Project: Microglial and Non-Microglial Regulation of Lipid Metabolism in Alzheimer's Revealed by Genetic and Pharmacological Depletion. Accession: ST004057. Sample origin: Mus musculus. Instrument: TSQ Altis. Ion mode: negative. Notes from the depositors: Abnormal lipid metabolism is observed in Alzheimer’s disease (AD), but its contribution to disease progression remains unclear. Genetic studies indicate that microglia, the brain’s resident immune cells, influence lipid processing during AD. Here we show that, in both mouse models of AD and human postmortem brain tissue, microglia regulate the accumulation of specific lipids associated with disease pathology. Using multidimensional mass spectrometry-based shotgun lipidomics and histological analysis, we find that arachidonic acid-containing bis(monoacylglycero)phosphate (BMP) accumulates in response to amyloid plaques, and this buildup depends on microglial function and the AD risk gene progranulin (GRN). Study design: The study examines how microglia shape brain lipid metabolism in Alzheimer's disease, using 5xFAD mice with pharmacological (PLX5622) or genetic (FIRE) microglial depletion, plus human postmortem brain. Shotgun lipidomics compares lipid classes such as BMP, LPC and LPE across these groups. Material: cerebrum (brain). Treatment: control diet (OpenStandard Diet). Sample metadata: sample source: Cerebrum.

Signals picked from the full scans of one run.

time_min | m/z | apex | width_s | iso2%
0.53 | 982.0 | 4.0e4 | 18 | -
0.53 | 958.5 | 3.9e4 | 3 | -
0.55 | 737.4 | 8.1e4 | 2 | -
0.55 | 766.0 | 7.1e4 | 13 | -
0.55 | 651.1 | 7.0e4 | 10 | -
0.55 | 606.3 | 6.3e4 | 10 | -
0.55 | 692.3 | 5.8e4 | 6 | -
0.55 | 777.2 | 5.6e4 | 22 | -
0.55 | 827.5 | 5.4e4 | 7 | -
0.55 | 900.2 | 4.5e4 | 10 | -
0.55 | 707.7 | 4.3e4 | 16 | -
0.55 | 995.0 | 3.7e4 | 3 | -
0.56 | 618.5 | 6.9e4 | 14 | -
0.56 | 753.0 | 6.8e4 | 10 | -
0.56 | 998.5 | 4.8e4 | 6 | -
0.56 | 848.3 | 4.7e4 | 6 | -
0.56 | 961.1 | 4.1e4 | 12 | -
0.56 | 915.5 | 4.1e4 | 8 | -
0.56 | 854.7 | 3.6e4 | 10 | -
0.57 | 639.2 | 7.1e4 | 12 | -
0.57 | 660.6 | 6.9e4 | 10 | -
0.57 | 627.5 | 6.8e4 | 10 | -
0.57 | 661.6 | 6.3e4 | 14 | -
0.57 | 681.4 | 5.9e4 | 10 | -
0.57 | 664.7 | 5.5e4 | 9 | -
0.57 | 966.7 | 5.4e4 | 3 | -
0.57 | 990.0 | 4.8e4 | 10 | -
0.57 | 860.0 | 4.8e4 | 6 | -
0.57 | 691.1 | 4.7e4 | 14 | -
0.57 | 883.7 | 4.7e4 | 4 | -
0.57 | 969.6 | 4.6e4 | 8 | -
0.57 | 968.6 | 4.6e4 | 7 | -
0.57 | 947.6 | 4.3e4 | 21 | -
0.57 | 980.3 | 4.3e4 | 5 | -
0.57 | 858.8 | 4.0e4 | 6 | -
0.57 | 801.2 | 4.0e4 | 14 | -
0.57 | 964.7 | 3.9e4 | 14 | -
0.57 | 945.1 | 3.8e4 | 18 | -
0.57 | 940.0 | 3.5e4 | 9 | -
0.59 | 727.6 | 7.7e4 | 13 | -
0.59 | 770.0 | 7.3e4 | 9 | -
0.59 | 798.2 | 7.1e4 | 7 | -
0.59 | 673.8 | 6.4e4 | 4 | -
0.59 | 663.6 | 6.4e4 | 5 | -
0.59 | 654.4 | 6.3e4 | 11 | -
0.59 | 992.7 | 5.8e4 | 13 | -
0.59 | 747.0 | 5.5e4 | 8 | -
0.59 | 811.3 | 5.0e4 | 18 | -
0.59 | 906.2 | 4.9e4 | 10 | -
0.59 | 986.5 | 4.5e4 | 6 | -
0.59 | 843.1 | 4.3e4 | 6 | -
0.59 | 951.4 | 3.8e4 | 10 | -
0.60 | 683.7 | 8.5e4 | 18 | -
0.60 | 729.1 | 8.2e4 | 10 | -
0.60 | 610.3 | 7.9e4 | 6 | -
0.60 | 907.0 | 7.6e4 | 6 | -
0.60 | 736.8 | 7.3e4 | 18 | -
0.60 | 710.5 | 7.0e4 | 11 | -
0.60 | 786.5 | 6.9e4 | 8 | -
0.60 | 706.5 | 6.4e4 | 10 | -
0.60 | 604.3 | 6.4e4 | 10 | -
0.60 | 956.1 | 6.2e4 | 5 | -
0.60 | 757.1 | 6.2e4 | 22 | -
0.60 | 823.6 | 5.9e4 | 10 | -
0.60 | 781.0 | 5.8e4 | 10 | -
0.60 | 983.6 | 4.7e4 | 14 | -
0.60 | 957.4 | 4.5e4 | 9 | -
0.61 | 666.2 | 7.7e4 | 7 | -
0.61 | 698.4 | 7.2e4 | 6 | -
0.61 | 649.6 | 6.1e4 | 23 | -
0.61 | 942.5 | 5.6e4 | 11 | -
0.61 | 832.1 | 5.4e4 | 11 | -
0.61 | 895.0 | 5.2e4 | 28 | -
0.61 | 667.7 | 5.1e4 | 18 | -
0.61 | 734.9 | 5.0e4 | 18 | -
0.61 | 946.4 | 4.7e4 | 11 | -
0.61 | 931.8 | 4.0e4 | 4 | -
0.61 | 928.3 | 4.0e4 | 18 | -
0.63 | 730.9 | 6.7e4 | 18 | -
0.63 | 824.3 | 6.6e4 | 6 | -
0.63 | 950.1 | 6.0e4 | 6 | -
0.63 | 898.3 | 5.7e4 | 18 | -
0.63 | 995.5 | 5.2e4 | 4 | -
0.63 | 803.3 | 4.2e4 | 10 | -
0.63 | 981.5 | 3.9e4 | 23 | -
0.63 | 901.2 | 3.6e4 | 8 | -
0.63 | 940.5 | 3.2e4 | 6 | -
0.64 | 724.4 | 8.3e4 | 14 | -
0.64 | 700.1 | 7.7e4 | 7 | -
0.64 | 647.8 | 6.6e4 | 12 | -
0.64 | 955.4 | 6.0e4 | 10 | -
0.64 | 696.0 | 5.9e4 | 14 | -
0.64 | 884.9 | 5.4e4 | 2 | -
0.64 | 897.4 | 5.4e4 | 12 | -
0.64 | 719.3 | 5.3e4 | 11 | -
0.64 | 983.2 | 3.6e4 | 5 | -
0.65 | 847.6 | 6.7e4 | 9 | -
0.65 | 716.1 | 6.5e4 | 6 | -
0.65 | 703.7 | 6.5e4 | 18 | -
0.65 | 674.4 | 6.0e4 | 18 | -
